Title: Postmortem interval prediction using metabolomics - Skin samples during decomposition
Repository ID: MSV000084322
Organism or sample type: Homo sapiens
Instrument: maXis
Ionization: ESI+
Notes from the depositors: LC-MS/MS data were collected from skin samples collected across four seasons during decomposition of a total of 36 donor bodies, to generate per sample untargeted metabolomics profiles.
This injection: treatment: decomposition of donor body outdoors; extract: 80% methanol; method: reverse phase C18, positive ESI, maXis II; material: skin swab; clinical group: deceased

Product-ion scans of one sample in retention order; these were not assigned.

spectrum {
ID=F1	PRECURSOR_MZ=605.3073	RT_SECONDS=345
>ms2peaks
[187.1146:2]
[251.1914:3]
[263.2324:3]
[275.2029:2]
[277.2186:3]
[291.1892:10]
[292.1889:6]
[293.2016:5]
[295.2293:2]
[333.2025:14]
[334.2073:10]
[335.2141:9]
[337.1016:100]
[337.2277:5]
[338.0498:2]
[338.1033:19]
[602.3921:4]
[603.4281:4]
}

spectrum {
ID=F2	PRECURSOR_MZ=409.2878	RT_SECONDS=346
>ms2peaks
[95.0849:8]
[130.1276:10]
[148.0549:8]
[155.1098:8]
[177.1331:10]
[189.1135:11]
[195.0964:12]
[238.1860:8]
[263.2426:7]
[269.1284:8]
[277.2081:17]
[292.1914:7]
[293.1823:6]
[295.2192:15]
[392.1925:6]
[392.2768:7]
[407.2597:15]
[409.2903:100]
}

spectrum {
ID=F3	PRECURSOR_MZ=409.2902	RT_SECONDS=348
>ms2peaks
[102.0587:19]
[148.0655:18]
[159.1180:12]
[163.1214:11]
[173.1183:21]
[177.1299:11]
[179.1465:13]
[189.1102:22]
[195.1409:29]
[277.2113:22]
[295.2317:16]
[311.2200:12]
[392.2957:19]
[407.2487:29]
[407.2804:21]
[407.3176:13]
[407.3688:20]
[409.2887:100]
}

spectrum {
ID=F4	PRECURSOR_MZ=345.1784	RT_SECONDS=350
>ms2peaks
[105.0357:5]
[137.1009:8]
[163.0719:31]
[164.0728:13]
[171.0865:8]
[173.1085:6]
[177.1241:6]
[188.1694:6]
[196.0712:7]
[211.1436:7]
[224.2000:6]
[233.0483:6]
[243.1843:6]
[289.1233:10]
[325.2355:6]
[326.2715:6]
[343.1653:6]
[345.1754:100]
}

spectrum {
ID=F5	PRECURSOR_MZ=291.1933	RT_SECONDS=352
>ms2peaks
[95.0864:5]
[112.0379:2]
[120.9533:2]
[123.0829:3]
[125.0982:2]
[151.1079:3]
[153.0857:2]
[157.0989:2]
[163.1367:2]
[167.1058:3]
[181.1222:2]
[187.1486:3]
[195.1096:3]
[199.1427:3]
[259.0313:2]
[275.1996:11]
[289.1949:2]
[291.1912:100]
}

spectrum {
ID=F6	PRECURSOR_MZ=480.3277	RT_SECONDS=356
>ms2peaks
[172.1359:9]
[181.1271:8]
[192.1412:11]
[291.1995:11]
[293.2202:13]
[294.2098:11]
[295.2278:8]
[308.2233:55]
[309.2148:12]
[310.2362:33]
[336.2602:9]
[339.2841:21]
[356.2437:9]
[460.2868:10]
[462.2959:17]
[477.2789:12]
[478.3072:17]
[480.3305:100]
}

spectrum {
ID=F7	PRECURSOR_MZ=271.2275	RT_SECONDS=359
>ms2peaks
[83.0875:7]
[95.0891:11]
[111.1168:11]
[113.0912:8]
[121.1031:8]
[133.0979:8]
[169.1296:7]
[189.1274:6]
[193.1721:6]
[195.1394:5]
[205.1601:6]
[205.1848:6]
[217.2013:12]
[224.2133:10]
[235.2102:9]
[252.1809:5]
[253.2206:8]
[271.2305:100]
}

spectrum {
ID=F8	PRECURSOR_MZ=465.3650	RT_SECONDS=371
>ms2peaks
[122.0974:5]
[151.1119:6]
[161.0988:16]
[165.0926:5]
[172.1361:9]
[177.1258:7]
[183.1134:100]
[250.2192:5]
[275.1982:12]
[276.2115:6]
[277.2163:5]
[293.2115:15]
[294.2185:7]
[431.2793:6]
[445.3410:6]
[446.3273:7]
[447.3432:7]
[448.3607:6]
}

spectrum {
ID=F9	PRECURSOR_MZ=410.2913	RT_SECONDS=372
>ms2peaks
[102.0524:65]
[119.0876:53]
[168.1202:51]
[194.1581:45]
[212.1769:100]
[277.2214:62]
[279.2275:48]
[280.1999:48]
[280.2322:80]
[293.2337:57]
[294.2424:49]
[353.2811:52]
[376.2800:60]
[390.3050:57]
[391.3614:73]
[393.2652:64]
[394.2992:65]
[408.3034:51]
}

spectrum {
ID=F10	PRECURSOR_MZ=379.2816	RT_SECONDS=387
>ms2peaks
[95.0847:5]
[153.0726:7]
[189.1243:8]
[206.1803:5]
[227.1523:5]
[234.1697:5]
[234.1881:7]
[255.1937:5]
[261.2219:9]
[291.2026:6]
[359.3107:6]
[361.2462:5]
[362.2433:6]
[362.2766:8]
[363.3122:7]
[377.2688:14]
[377.3022:23]
[379.2812:100]
}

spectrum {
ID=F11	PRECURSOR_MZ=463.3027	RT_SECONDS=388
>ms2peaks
[98.1052:3]
[99.0788:3]
[109.1011:3]
[172.1394:3]
[181.1666:5]
[275.1954:3]
[276.1940:3]
[290.2493:4]
[295.2025:3]
[333.1889:2]
[341.2334:3]
[368.2560:2]
[377.1913:2]
[378.2105:3]
[461.2825:3]
[461.3208:4]
[461.4154:3]
[463.3011:100]
}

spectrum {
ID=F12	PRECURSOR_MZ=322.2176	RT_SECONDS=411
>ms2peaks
[91.0409:2]
[91.0549:3]
[92.0558:2]
[105.0376:2]
[107.0460:2]
[117.0674:2]
[120.0730:2]
[132.0815:3]
[145.1028:2]
[179.1101:2]
[193.1061:2]
[202.1580:4]
[205.0994:5]
[222.1267:11]
[223.1140:3]
[294.2287:3]
[305.2456:4]
[322.2162:100]
}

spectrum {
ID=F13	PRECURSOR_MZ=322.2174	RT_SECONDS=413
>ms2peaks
[107.0774:4]
[111.1176:5]
[118.0667:4]
[141.1652:5]
[145.0924:6]
[146.0570:5]
[193.0962:6]
[205.0993:5]
[206.0989:6]
[222.1326:5]
[259.2550:5]
[291.1931:6]
[305.1703:5]
[305.2111:5]
[305.2382:5]
[306.2464:8]
[320.2184:6]
[322.2171:100]
}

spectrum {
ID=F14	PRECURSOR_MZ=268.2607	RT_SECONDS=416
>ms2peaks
[109.0891:8]
[123.1209:6]
[137.1274:6]
[141.0876:7]
[147.1201:6]
[149.1201:8]
[177.1286:6]
[195.1369:8]
[195.1757:7]
[209.1897:6]
[211.1981:8]
[223.2125:11]
[226.2061:7]
[250.1693:7]
[251.1649:8]
[251.1996:6]
[251.2376:17]
[268.2594:100]
}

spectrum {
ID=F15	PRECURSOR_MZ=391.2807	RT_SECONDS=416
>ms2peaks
[106.0596:4]
[113.0777:4]
[141.0711:3]
[142.1645:4]
[163.1413:3]
[189.1005:3]
[192.1041:5]
[204.1113:3]
[210.1997:5]
[235.0572:3]
[263.1752:6]
[278.2134:3]
[281.1711:7]
[303.2267:3]
[319.1906:3]
[377.3260:16]
[389.2371:3]
[391.2755:100]
}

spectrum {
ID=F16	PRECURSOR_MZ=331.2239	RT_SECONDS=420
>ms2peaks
[93.0719:3]
[143.0815:3]
[149.0402:3]
[149.0596:19]
[151.1015:7]
[175.0773:3]
[187.1167:4]
[200.1275:4]
[206.9082:3]
[211.1437:3]
[222.2272:3]
[239.1226:3]
[259.2096:3]
[293.2228:3]
[294.1346:3]
[312.2522:3]
[313.2183:3]
[331.2239:100]
}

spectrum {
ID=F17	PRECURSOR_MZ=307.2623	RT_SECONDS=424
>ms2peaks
[93.0747:48]
[95.0876:81]
[107.0840:50]
[109.1006:78]
[137.1363:83]
[147.1170:52]
[149.0280:50]
[149.1296:50]
[159.1240:54]
[161.1317:78]
[183.1349:70]
[205.1419:51]
[237.1814:47]
[237.2005:78]
[243.2108:100]
[259.2157:49]
[261.2253:75]
[277.2012:46]
}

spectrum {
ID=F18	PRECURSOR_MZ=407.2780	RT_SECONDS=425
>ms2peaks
[167.1001:8]
[195.1162:13]
[263.1645:100]
[264.1634:10]
[277.1755:34]
[278.1640:9]
[278.1876:10]
[281.1729:13]
[295.1197:7]
[295.1848:31]
[308.1739:7]
[308.2005:7]
[308.2297:7]
[310.2328:7]
[364.2299:7]
[387.2551:7]
[405.2599:33]
[407.2790:89]
}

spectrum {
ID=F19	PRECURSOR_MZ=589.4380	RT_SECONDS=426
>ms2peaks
[189.1126:12]
[195.1403:8]
[203.1395:7]
[235.2018:9]
[259.2054:8]
[277.2153:65]
[278.2190:11]
[279.2281:11]
[293.2635:8]
[295.2284:56]
[296.1851:7]
[296.2521:8]
[403.3224:8]
[453.3470:7]
[489.3289:9]
[571.4188:8]
[587.3890:14]
[589.4312:100]
}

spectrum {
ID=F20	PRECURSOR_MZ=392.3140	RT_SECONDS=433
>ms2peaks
[99.0813:7]
[100.1156:4]
[107.0870:3]
[151.1110:6]
[177.1249:4]
[205.1253:5]
[209.1986:4]
[211.1509:4]
[275.1967:8]
[277.2166:4]
[278.2252:4]
[292.2282:4]
[293.2107:5]
[294.2210:4]
[377.3026:4]
[390.2816:10]
[390.3030:8]
[392.3150:100]
}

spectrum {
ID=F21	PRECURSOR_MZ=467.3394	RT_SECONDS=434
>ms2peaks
[109.1029:52]
[125.1003:38]
[137.1004:29]
[154.1198:60]
[155.1128:88]
[177.1281:99]
[189.1114:36]
[195.1397:40]
[277.2169:62]
[278.1957:31]
[278.2242:39]
[279.1999:34]
[293.2102:45]
[295.2094:93]
[298.2767:100]
[449.3829:36]
[465.3279:87]
[465.3765:29]
}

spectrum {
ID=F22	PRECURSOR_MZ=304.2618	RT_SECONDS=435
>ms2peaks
[133.1006:15]
[145.0890:100]
[154.9547:48]
[203.1797:44]
[231.1482:36]
[234.1236:54]
[235.1686:48]
[243.1582:32]
[245.2233:66]
[257.8657:28]
[266.2646:63]
[269.2297:41]
[270.2149:50]
[273.2173:40]
[275.1525:44]
}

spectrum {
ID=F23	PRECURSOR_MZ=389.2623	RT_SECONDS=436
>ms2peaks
[85.0981:2]
[89.0604:3]
[109.0976:2]
[148.0644:3]
[177.1028:3]
[187.1286:2]
[199.1318:3]
[245.1739:3]
[261.1541:2]
[301.2078:3]
[325.3298:2]
[369.2205:4]
[371.1749:2]
[371.2368:3]
[371.2791:3]
[372.2817:2]
[387.2439:2]
[389.2670:100]
}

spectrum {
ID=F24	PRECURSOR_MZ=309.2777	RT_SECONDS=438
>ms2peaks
[91.0512:25]
[93.0701:18]
[107.0908:18]
[109.1002:41]
[121.0942:21]
[151.1543:22]
[163.1484:24]
[165.1347:25]
[179.1405:25]
[183.1371:34]
[193.1249:21]
[217.1927:75]
[235.2011:100]
[245.2226:38]
[246.2195:20]
[263.2310:39]
[279.2309:29]
[293.2144:39]
}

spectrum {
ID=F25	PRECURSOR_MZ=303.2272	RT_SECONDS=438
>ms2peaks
[98.9591:27]
[107.0350:13]
[117.0634:22]
[127.1413:61]
[141.1622:45]
[145.0833:100]
[151.1029:34]
[173.0715:31]
[189.1152:40]
[219.1937:28]
[221.1647:47]
[245.1208:45]
[284.2746:39]
[301.1293:29]
[301.2015:34]
}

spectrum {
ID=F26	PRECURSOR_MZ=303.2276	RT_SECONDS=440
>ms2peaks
[81.0372:12]
[145.0903:34]
[159.0990:5]
[189.9332:9]
[284.1323:14]
[301.3136:7]
[303.2241:100]
}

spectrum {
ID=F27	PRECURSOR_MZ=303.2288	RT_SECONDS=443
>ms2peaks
[107.0706:100]
[145.0478:61]
[145.0806:61]
[159.0322:42]
[167.1178:45]
[181.0813:45]
[201.1515:39]
[201.9489:30]
[203.8178:26]
[247.1625:28]
[259.1163:47]
[287.1756:36]
}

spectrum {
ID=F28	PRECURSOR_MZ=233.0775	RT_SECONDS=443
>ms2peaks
[95.0875:10]
[233.0750:100]
}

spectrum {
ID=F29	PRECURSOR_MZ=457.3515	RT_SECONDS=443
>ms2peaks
[100.0888:9]
[110.0553:7]
[165.0965:7]
[173.1054:6]
[205.1417:7]
[205.1634:6]
[271.0738:7]
[281.1497:9]
[295.2197:9]
[298.1077:10]
[300.2645:6]
[381.2494:6]
[439.3364:14]
[441.3644:7]
[454.3541:11]
[455.3083:9]
[455.3442:18]
[457.3521:100]
}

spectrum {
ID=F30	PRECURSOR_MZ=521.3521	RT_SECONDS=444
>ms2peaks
[95.0787:42]
[121.1008:35]
[222.1947:40]
[227.1566:100]
[241.1121:43]
[257.1903:36]
[261.1411:35]
[261.2103:40]
[263.1080:35]
[267.2189:35]
[295.2198:97]
[311.2574:38]
[319.2227:48]
[333.2471:55]
[406.3058:39]
[519.3298:70]
[519.3845:87]
[519.4435:52]
}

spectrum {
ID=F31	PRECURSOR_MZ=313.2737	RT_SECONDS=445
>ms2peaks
[95.0820:16]
[109.0977:11]
[121.1053:18]
[149.0587:72]
[149.1303:16]
[165.0979:12]
[219.2046:24]
[237.1774:28]
[237.2214:100]
[238.2165:11]
[277.2157:20]
[293.2118:23]
[295.2249:11]
[295.2646:39]
[296.2562:12]
[297.2576:25]
[311.2654:17]
[313.2700:56]
}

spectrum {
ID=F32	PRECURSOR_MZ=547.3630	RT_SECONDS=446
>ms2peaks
[124.0623:16]
[198.1926:16]
[227.1704:14]
[228.0453:15]
[240.0914:17]
[249.1940:17]
[270.1966:14]
[275.1830:14]
[293.2213:15]
[335.2540:19]
[377.3344:14]
[513.4664:17]
[531.4260:14]
[544.3950:23]
[545.3324:49]
[545.3671:61]
[545.4109:52]
[547.3606:100]
}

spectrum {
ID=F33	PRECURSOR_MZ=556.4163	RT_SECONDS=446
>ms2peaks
[127.1103:10]
[167.1365:11]
[209.1556:44]
[211.1452:18]
[227.1184:15]
[227.1611:100]
[228.1729:20]
[242.1830:12]
[242.2082:14]
[277.2288:20]
[279.2355:13]
[293.1996:17]
[295.2223:21]
[313.2849:10]
[536.3347:10]
[536.4037:19]
[554.3399:11]
[554.3876:14]
}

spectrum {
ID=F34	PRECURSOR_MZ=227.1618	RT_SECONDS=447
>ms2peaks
[85.0292:41]
[109.1079:60]
[127.1311:87]
[155.1053:91]
[173.0841:74]
[183.1270:65]
[209.1449:63]
[209.1754:65]
[210.1279:100]
[211.1036:62]
}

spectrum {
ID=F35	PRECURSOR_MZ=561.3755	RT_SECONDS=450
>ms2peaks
[110.1067:6]
[123.0388:5]
[165.0902:9]
[207.1360:32]
[249.1436:46]
[251.1221:16]
[261.1039:6]
[267.1537:58]
[283.1730:9]
[293.2152:5]
[298.1406:9]
[335.2290:13]
[501.3444:9]
[540.4106:5]
[558.3610:7]
[559.3586:15]
[559.4082:10]
[561.3751:100]
}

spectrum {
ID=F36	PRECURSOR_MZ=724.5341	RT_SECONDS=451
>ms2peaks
[130.0510:13]
[276.2035:6]
[277.2166:100]
[278.2003:10]
[278.2205:12]
[279.1570:9]
[279.2171:7]
[295.2283:21]
[325.2678:6]
[394.3006:9]
[412.2950:34]
[413.3109:14]
[446.2630:7]
[706.5165:7]
[721.4689:8]
[722.4486:8]
[722.5580:7]
[724.5310:10]
}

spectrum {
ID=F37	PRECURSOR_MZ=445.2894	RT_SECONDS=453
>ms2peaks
[167.0678:5]
[175.1132:3]
[199.1607:2]
[267.1093:2]
[277.2152:2]
[295.2276:3]
[301.2129:100]
[302.1851:6]
[302.2175:15]
[303.2241:3]
[328.2658:3]
[389.1473:2]
[427.3546:6]
[428.3588:2]
[429.3287:2]
[429.3813:2]
[443.3244:11]
[445.2914:18]
}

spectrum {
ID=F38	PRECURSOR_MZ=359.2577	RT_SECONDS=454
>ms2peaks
[97.0890:9]
[105.0323:7]
[119.0920:11]
[123.0506:13]
[163.0787:44]
[173.1326:7]
[229.1489:6]
[241.2180:6]
[303.3030:6]
[311.2383:6]
[321.2599:6]
[321.3080:5]
[339.2650:5]
[340.2840:13]
[341.2004:8]
[341.3031:5]
[357.2762:7]
[359.2545:100]
}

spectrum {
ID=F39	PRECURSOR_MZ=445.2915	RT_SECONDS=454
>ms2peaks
[111.1176:10]
[129.0925:11]
[173.1146:13]
[179.0741:8]
[180.1355:9]
[189.1136:7]
[190.1310:7]
[287.1027:10]
[287.2096:9]
[301.2137:100]
[302.2132:31]
[303.2337:9]
[383.3618:9]
[411.3522:12]
[427.3604:12]
[429.3705:10]
[443.3291:33]
[445.2965:34]
}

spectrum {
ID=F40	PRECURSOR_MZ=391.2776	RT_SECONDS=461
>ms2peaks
[91.0579:4]
[105.0406:6]
[107.0340:8]
[149.0939:5]
[154.1257:4]
[175.1366:4]
[197.1251:5]
[209.1221:4]
[252.1701:6]
[254.2135:4]
[277.1946:5]
[286.2071:5]
[303.1886:7]
[373.2874:8]
[374.2398:5]
[389.2622:4]
[389.2975:6]
[391.2825:100]
}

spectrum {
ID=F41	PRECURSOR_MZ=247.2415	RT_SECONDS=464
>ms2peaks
[93.0683:100]
[95.0594:23]
[95.0816:27]
[109.0971:27]
[124.0874:38]
[135.0807:30]
[137.1125:24]
[137.1282:35]
[163.1432:41]
[165.1545:25]
[177.1472:26]
[189.1678:31]
[191.1720:41]
}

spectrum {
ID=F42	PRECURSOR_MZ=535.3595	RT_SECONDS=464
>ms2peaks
[107.0832:2]
[207.1579:2]
[229.1346:3]
[236.1359:3]
[239.0921:2]
[240.1836:2]
[275.1474:2]
[277.2220:2]
[279.2329:3]
[281.2079:2]
[283.2748:3]
[436.6513:2]
[517.3887:4]
[519.3499:2]
[521.3874:2]
[532.3834:3]
[533.3705:8]
[535.3625:100]
}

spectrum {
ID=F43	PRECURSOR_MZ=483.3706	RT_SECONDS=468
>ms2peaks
[97.0979:10]
[125.0979:8]
[168.1027:6]
[168.1389:22]
[173.1236:12]
[183.1403:9]
[189.1081:11]
[202.1260:11]
[209.1191:7]
[227.1306:8]
[265.2451:7]
[293.2205:7]
[366.2179:6]
[366.3019:25]
[464.3467:9]
[481.2982:15]
[481.3689:35]
[483.3686:100]
}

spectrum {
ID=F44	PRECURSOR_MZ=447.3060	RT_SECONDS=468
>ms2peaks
[167.0249:5]
[167.0728:10]
[167.1221:5]
[205.1543:5]
[247.1333:5]
[287.0995:6]
[290.2458:5]
[303.1688:9]
[303.2297:100]
[304.1927:5]
[304.2328:26]
[409.3448:8]
[410.3427:8]
[431.3553:5]
[445.2021:6]
[445.2332:17]
[445.3684:11]
[447.3085:47]
}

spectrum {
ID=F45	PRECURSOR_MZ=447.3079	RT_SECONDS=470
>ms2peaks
[167.0671:13]
[177.1699:3]
[179.0672:4]
[197.1289:3]
[259.0416:4]
[279.1589:3]
[294.1959:2]
[302.2376:3]
[303.0978:3]
[303.2285:100]
[304.2400:21]
[332.2321:3]
[427.3552:3]
[445.2287:9]
[445.3097:5]
[445.3497:2]
[445.3799:3]
[447.3091:21]
}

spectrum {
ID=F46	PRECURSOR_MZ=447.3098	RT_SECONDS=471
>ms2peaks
[99.0802:4]
[162.1343:6]
[167.0642:8]
[187.1678:4]
[292.2421:4]
[294.1231:4]
[303.1191:6]
[303.1633:5]
[303.2257:100]
[304.2284:29]
[305.2359:7]
[430.3434:4]
[431.3577:5]
[445.2001:13]
[445.2285:12]
[445.3015:6]
[445.3607:5]
[447.3113:22]
}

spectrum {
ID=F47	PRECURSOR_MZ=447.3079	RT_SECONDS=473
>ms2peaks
[96.0469:11]
[119.0366:8]
[125.0503:9]
[137.0908:8]
[161.1332:11]
[181.1602:11]
[259.0349:13]
[303.1862:22]
[303.2303:100]
[304.2026:12]
[304.2299:18]
[389.1714:14]
[390.2776:10]
[427.2726:11]
[429.3453:9]
[444.3403:9]
[445.2025:33]
[445.3883:12]
}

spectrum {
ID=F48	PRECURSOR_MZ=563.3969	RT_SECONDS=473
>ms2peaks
[181.1372:17]
[183.1003:16]
[197.1186:18]
[207.0996:46]
[207.1386:82]
[236.2066:16]
[251.1262:44]
[263.2205:19]
[267.1539:39]
[281.1335:21]
[283.2555:39]
[295.2255:19]
[298.1406:27]
[389.2772:18]
[560.4091:30]
[561.3676:46]
[561.4644:34]
[563.3920:100]
}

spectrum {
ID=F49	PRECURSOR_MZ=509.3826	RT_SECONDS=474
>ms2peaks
[97.1051:7]
[100.1078:10]
[121.1038:8]
[125.0959:29]
[168.1351:7]
[171.0944:11]
[189.1073:9]
[194.1580:7]
[227.1359:10]
[229.1441:12]
[230.1778:10]
[235.1246:9]
[261.1658:6]
[265.2369:8]
[381.2690:6]
[507.3522:8]
[507.4034:8]
[509.3763:100]
}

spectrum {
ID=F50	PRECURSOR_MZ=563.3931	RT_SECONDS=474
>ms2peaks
[181.1336:23]
[197.1244:19]
[207.0981:36]
[207.1303:51]
[221.1042:20]
[251.1287:48]
[252.1151:17]
[266.1213:19]
[266.1448:19]
[267.1488:30]
[281.2211:28]
[283.2668:35]
[298.1439:31]
[560.4493:20]
[561.3698:34]
[561.3912:35]
[561.4379:29]
[563.3917:100]
}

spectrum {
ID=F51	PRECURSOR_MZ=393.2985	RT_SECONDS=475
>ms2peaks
[153.0519:18]
[157.0819:15]
[165.1658:15]
[170.0617:17]
[177.1186:17]
[209.1590:15]
[223.1324:24]
[237.1393:23]
[239.1678:18]
[253.2195:17]
[263.1615:100]
[277.1763:18]
[336.3045:17]
[375.2808:16]
[375.3115:20]
[376.2695:17]
[376.3002:16]
[377.2967:17]
}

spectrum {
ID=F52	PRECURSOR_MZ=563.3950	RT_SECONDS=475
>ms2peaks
[169.1304:41]
[173.1212:36]
[207.1321:100]
[251.1133:41]
[263.2263:65]
[265.2572:53]
[267.1616:41]
[277.1772:59]
[277.2204:41]
[279.2327:38]
[295.2286:40]
[298.1447:75]
[335.2227:49]
[337.3154:77]
[391.2834:41]
[560.3690:36]
[561.3900:80]
[561.5004:42]
}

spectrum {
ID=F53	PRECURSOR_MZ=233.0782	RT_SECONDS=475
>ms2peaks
[168.1132:9]
[233.0785:100]
}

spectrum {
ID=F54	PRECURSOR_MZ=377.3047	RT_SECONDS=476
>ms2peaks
[97.0677:3]
[108.0455:3]
[125.1132:3]
[160.0781:3]
[178.1330:4]
[180.1302:3]
[195.1276:7]
[196.1328:3]
[207.1218:4]
[247.2377:4]
[261.1189:3]
[331.2143:2]
[331.2683:6]
[339.2186:4]
[373.6769:3]
[375.2248:3]
[375.2874:10]
[377.3011:100]
}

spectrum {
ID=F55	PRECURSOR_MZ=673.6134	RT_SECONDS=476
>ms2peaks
[275.1840:4]
[279.2354:3]
[295.2486:3]
[363.3279:4]
[377.3101:4]
[377.3408:4]
[383.3369:3]
[396.2369:3]
[487.4235:7]
[507.4605:3]
[525.4716:5]
[599.5428:11]
[600.5359:8]
[670.4772:5]
[670.5260:3]
[671.4701:6]
[671.5394:4]
[673.6124:100]
}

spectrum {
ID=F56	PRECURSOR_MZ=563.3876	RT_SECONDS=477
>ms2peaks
[158.1216:25]
[197.0669:25]
[207.1344:36]
[247.1379:32]
[265.1818:27]
[267.1602:36]
[277.1793:31]
[281.2209:33]
[283.2614:41]
[298.1404:25]
[337.2531:27]
[337.2986:44]
[547.3432:27]
[547.4024:37]
[560.3657:30]
[561.3566:35]
[561.4362:57]
[563.3954:100]
}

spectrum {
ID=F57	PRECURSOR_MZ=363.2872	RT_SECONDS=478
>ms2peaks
[105.0306:5]
[107.0372:6]
[133.1035:4]
[167.0914:2]
[175.0898:2]
[199.1212:2]
[212.2058:4]
[283.2488:4]
[290.2378:3]
[292.1389:2]
[309.2256:3]
[325.2602:3]
[347.2597:1]
[361.1867:5]
[361.2182:5]
[361.2796:13]
[361.3672:5]
[363.2860:100]
}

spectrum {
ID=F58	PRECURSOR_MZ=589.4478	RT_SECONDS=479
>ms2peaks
[137.1283:16]
[165.1291:22]
[171.1209:17]
[219.2081:14]
[249.1415:16]
[257.0214:42]
[289.1451:16]
[291.2034:23]
[295.2296:28]
[297.2382:22]
[307.1982:20]
[308.2310:19]
[309.2084:22]
[499.2829:15]
[573.4662:18]
[587.3919:18]
[587.4507:33]
[589.4430:100]
}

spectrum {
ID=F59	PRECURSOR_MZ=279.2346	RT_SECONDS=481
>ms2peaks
[95.0895:28]
[97.0550:13]
[109.0935:18]
[125.1356:16]
[127.1020:11]
[137.1370:15]
[141.1156:11]
[151.1393:15]
[153.1281:13]
[169.1135:24]
[172.1149:14]
[179.1443:15]
[237.1832:13]
[241.1957:13]
[251.2361:12]
[277.1867:15]
[277.2185:25]
[279.2374:100]
}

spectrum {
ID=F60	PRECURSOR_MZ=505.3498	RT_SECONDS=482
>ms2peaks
[109.1027:8]
[149.1190:7]
[161.1142:7]
[170.1198:6]
[175.0824:6]
[276.2094:7]
[277.1920:6]
[279.2502:9]
[295.2252:8]
[295.2612:7]
[361.2188:12]
[361.2640:39]
[362.2654:11]
[489.3496:6]
[489.3925:7]
[502.3553:8]
[503.4424:7]
[505.3544:100]
}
